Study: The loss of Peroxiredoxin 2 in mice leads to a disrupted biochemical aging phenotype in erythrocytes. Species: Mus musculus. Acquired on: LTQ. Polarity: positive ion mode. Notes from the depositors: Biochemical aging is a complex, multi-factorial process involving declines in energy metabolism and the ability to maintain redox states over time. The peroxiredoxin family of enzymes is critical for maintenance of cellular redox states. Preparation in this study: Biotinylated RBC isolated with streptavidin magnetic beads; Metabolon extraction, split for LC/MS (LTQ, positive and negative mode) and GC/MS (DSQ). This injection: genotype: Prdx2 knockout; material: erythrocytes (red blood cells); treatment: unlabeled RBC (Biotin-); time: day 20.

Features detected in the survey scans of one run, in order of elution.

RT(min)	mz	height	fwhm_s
1.76	179.1	1.5e4	20
1.78	178.1	2.0e4	20
1.79	232.1	4.3e4	2
1.79	411.0	1.7e4	7
1.79	242.1	9.4e3	4
1.80	419.3	9.4e3	3
1.81	160.1	1.3e4	20
1.81	227.1	9.4e3	19
1.82	211.0	1.4e4	20
1.82	122.2	1.2e4	19
1.82	185.1	5.7e4	3
1.82	409.8	9.4e3	3
1.82	236.1	8.4e3	29
1.84	302.2	2.9e4	2
1.85	280.0	2.6e4	2
1.85	449.1	9.6e3	2
1.86	567.9	5.8e4	2
1.86	345.4	4.1e4	2
1.86	233.3	2.4e4	4
1.86	368.1	1.7e4	2
1.86	305.0	1.6e4	2
1.86	308.0	1.4e4	2
1.86	564.0	1.2e4	3
1.86	375.9	9.9e3	2
1.86	451.8	9.5e3	2
1.86	273.1	8.9e3	7
1.86	828.2	8.3e3	1
1.86	446.1	1.1e4	3
1.86	390.1	1.1e4	2
1.86	306.0	8.4e3	2
1.87	296.1	1.0e4	3
1.88	419.2	1.1e4	3
1.88	432.2	9.5e3	2
1.88	194.1	3.1e4	34
1.88	211.0	1.8e4	3
1.90	225.1	1.3e4	4
1.90	188.0	2.4e4	21
1.90	394.4	2.4e4	2
1.90	201.0	2.3e4	21
1.90	380.1	1.5e4	2
